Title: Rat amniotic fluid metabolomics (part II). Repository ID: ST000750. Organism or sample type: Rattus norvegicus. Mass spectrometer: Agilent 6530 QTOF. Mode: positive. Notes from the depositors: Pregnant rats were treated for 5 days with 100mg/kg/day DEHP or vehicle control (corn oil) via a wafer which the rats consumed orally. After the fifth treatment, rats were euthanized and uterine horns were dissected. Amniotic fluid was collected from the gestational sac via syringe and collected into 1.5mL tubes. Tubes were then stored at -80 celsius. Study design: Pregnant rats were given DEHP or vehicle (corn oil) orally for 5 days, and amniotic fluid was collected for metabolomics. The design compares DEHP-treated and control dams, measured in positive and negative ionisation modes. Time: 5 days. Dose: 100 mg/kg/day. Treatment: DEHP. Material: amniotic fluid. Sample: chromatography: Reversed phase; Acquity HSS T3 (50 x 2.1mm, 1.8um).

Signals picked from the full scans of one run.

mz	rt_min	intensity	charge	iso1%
293.247	22.94	4.6e3	-	-
335.263	22.94	3.1e3	-	-
359.262	22.94	3.1e3	-	-
349.273	22.95	8.8e3	-	-
169.987	22.95	5.0e3	-	-
421.313	22.95	3.1e3	-	-
392.182	22.95	3.0e3	-	-
128.980	22.95	2.0e3	-	-
565.420	22.95	1.9e3	-	-
592.489	22.95	1.9e3	-	-
133.971	22.95	1.8e3	-	-
127.956	22.96	7.8e3	-	-
166.098	22.96	3.0e3	-	-
205.988	22.96	2.1e3	-	-
497.388	22.96	1.8e3	-	-
176.123	22.96	1.8e3	-	-
465.371	22.97	5.5e3	1	36
187.983	22.97	4.4e3	-	-
511.357	22.97	2.2e3	-	-
155.127	22.97	2.1e3	-	-
422.316	22.97	1.8e3	-	-
267.268	22.98	5.4e3	-	-
193.126	22.99	8.8e3	-	-
144.977	22.99	5.2e3	-	-
239.152	22.99	2.0e3	-	-
267.165	22.99	1.9e3	-	-
191.021	22.99	1.9e3	-	-
469.344	22.99	1.9e3	-	-
379.285	22.99	6.5e3	-	-
368.215	22.99	3.6e3	-	-
495.344	22.99	3.6e3	-	-
203.053	22.99	2.4e3	-	-
967.689	22.99	2.3e3	1	60
672.434	22.99	2.1e3	2	70
221.150	22.99	2.0e3	-	-
469.354	22.99	1.9e3	-	-
337.110	22.99	1.8e3	-	-
628.407	23.00	5.3e3	2	78
175.623	23.00	4.4e3	-	-
441.338	23.00	3.4e3	-	-
650.920	23.00	2.5e3	2	65
157.085	23.00	1.8e3	-	-
188.138	23.00	1.8e3	-	-
584.381	23.01	8.8e3	2	67
336.325	23.01	8.3e3	-	-
606.395	23.01	7.3e3	2	75
360.322	23.01	4.8e3	-	-
593.354	23.01	4.2e3	2	59
615.367	23.01	3.5e3	2	65
187.641	23.01	3.0e3	-	-
174.621	23.02	6.5e3	-	-
154.103	23.02	6.3e3	-	-
347.227	23.02	6.2e3	-	-
571.344	23.02	4.3e3	2	71
551.370	23.02	3.1e3	-	-
711.554	23.02	2.3e3	-	-
174.117	23.02	2.3e3	-	-
537.873	23.02	2.1e3	-	-
380.570	23.02	2.0e3	-	-
474.320	23.03	9.4e3	2	61
98.962	23.03	6.5e3	-	-
527.317	23.03	5.2e3	2	57
220.647	23.03	3.9e3	-	-
334.304	23.03	2.0e3	-	-
515.858	23.03	2.0e3	-	-
969.679	23.03	1.8e3	-	-
347.289	23.04	7.9e3	-	-
452.306	23.04	7.6e3	2	41
505.301	23.04	4.5e3	2	55
146.957	23.04	3.6e3	-	-
175.122	23.04	2.7e3	-	-
925.662	23.04	2.1e3	-	-
471.314	23.04	1.9e3	-	-
409.363	23.04	1.9e3	-	-
430.293	23.04	5.2e3	2	36
837.590	23.04	2.9e3	-	-
161.972	23.04	2.2e3	-	-
305.246	23.04	2.0e3	-	-
157.083	23.04	1.9e3	-	-
749.540	23.05	3.7e3	-	-
392.160	23.05	3.5e3	-	-
793.564	23.05	3.4e3	-	-
461.278	23.05	2.0e3	-	-
881.619	23.05	1.9e3	-	-
457.325	23.05	1.8e3	-	-
178.951	23.05	1.8e3	-	-
463.354	23.06	5.3e3	-	-
705.512	23.06	4.2e3	-	-
158.995	23.06	2.4e3	-	-
397.237	23.07	8.8e3	-	-
661.486	23.07	3.7e3	1	40
199.125	23.07	3.3e3	-	-
464.367	23.07	2.9e3	-	-
362.237	23.08	8.8e3	2	64
391.285	23.08	8.7e3	-	-
74.097	23.08	3.9e3	-	-
617.456	23.08	3.7e3	-	-
573.432	23.08	3.3e3	-	-
386.253	23.08	2.9e3	-	-
256.145	23.08	2.9e3	-	-
214.986	23.08	2.6e3	-	-
128.983	23.08	2.1e3	-	-
429.239	23.08	2.0e3	-	-
71.086	23.08	1.9e3	-	-
127.969	23.09	6.4e3	-	-
524.363	23.09	4.2e3	2	67
485.376	23.09	3.2e3	-	-
353.294	23.09	2.1e3	-	-
178.948	23.09	1.9e3	-	-
350.238	23.09	7.8e3	2	49
117.956	23.09	2.0e3	-	-
513.369	23.09	1.9e3	2	67
436.341	23.11	8.7e3	-	-
181.111	23.11	4.7e3	-	-
231.089	23.11	4.3e3	-	-
336.289	23.11	4.1e3	-	-
497.365	23.11	3.2e3	-	-
244.088	23.11	3.1e3	-	-
221.149	23.11	2.4e3	-	-
235.167	23.11	2.4e3	-	-
357.234	23.11	2.2e3	-	-
369.350	23.12	6.0e3	1	33
191.022	23.12	2.1e3	-	-
304.263	23.13	2.9e3	-	-
326.237	23.14	5.9e3	-	-
397.222	23.14	2.4e3	-	-
97.972	23.14	2.1e3	-	-
308.194	23.14	1.9e3	-	-
373.244	23.14	2.6e3	-	-
711.549	23.14	2.2e3	-	-
469.364	23.14	1.9e3	-	-
127.981	23.15	5.3e3	-	-
453.333	23.15	5.0e3	1	35
305.252	23.16	1.8e3	-	-
427.249	23.17	8.6e3	1	29
383.237	23.17	7.6e3	-	-
203.142	23.17	7.5e3	2	29
127.956	23.17	7.2e3	-	-
465.369	23.17	5.3e3	1	30
368.244	23.17	3.6e3	-	-
343.739	23.17	3.0e3	2	58
429.276	23.17	2.6e3	-	-
307.256	23.17	2.2e3	-	-
381.295	23.17	2.2e3	-	-
321.241	23.17	2.1e3	-	-
379.259	23.17	2.1e3	-	-
691.458	23.18	8.9e3	1	49
334.308	23.18	8.1e3	-	-
391.214	23.18	6.6e3	-	-
647.452	23.18	5.8e3	1	44
355.251	23.18	5.8e3	-	-
312.325	23.18	5.8e3	-	-
380.226	23.18	5.2e3	-	-
444.254	23.18	4.5e3	1	44
453.248	23.18	4.0e3	-	-
357.148	23.18	4.0e3	-	-
327.218	23.18	4.0e3	-	-
553.382	23.18	3.4e3	2	61
461.351	23.18	2.8e3	1	34
635.497	23.18	2.8e3	-	-
935.727	23.18	2.7e3	-	-
672.479	23.18	2.6e3	-	-
501.384	23.18	2.4e3	-	-
928.749	23.18	2.1e3	-	-
542.387	23.18	1.8e3	2	63
421.255	23.19	5.7e3	-	-
434.210	23.19	5.0e3	-	-
162.116	23.19	4.0e3	2	26
390.334	23.19	4.0e3	-	-
224.607	23.19	3.2e3	-	-
397.230	23.19	2.3e3	-	-
682.506	23.19	2.3e3	-	-
411.240	23.19	2.3e3	-	-
398.247	23.19	2.2e3	-	-
454.331	23.19	1.8e3	-	-
211.607	23.19	3.9e3	-	-
440.184	23.19	2.5e3	-	-
908.765	23.19	2.3e3	1	49
464.325	23.19	2.1e3	-	-
170.988	23.19	1.9e3	-	-
182.974	23.20	5.3e3	-	-
854.723	23.20	1.8e3	-	-
881.749	23.20	1.8e3	1	66
306.099	23.21	2.4e3	-	-
607.252	23.22	9.6e3	1	39
605.236	23.22	7.2e3	1	42
603.223	23.22	6.5e3	1	48
342.124	23.22	3.7e3	-	-
345.278	23.22	3.1e3	-	-
315.136	23.22	2.8e3	-	-
285.125	23.22	2.3e3	-	-
321.122	23.22	2.3e3	-	-
667.273	23.23	8.8e3	1	45
678.531	23.23	7.2e3	1	47
376.301	23.23	6.5e3	-	-
581.240	23.23	6.4e3	1	47
660.558	23.23	6.2e3	1	54
707.326	23.23	3.7e3	1	49
721.306	23.23	3.5e3	1	45
583.751	23.23	3.1e3	-	-
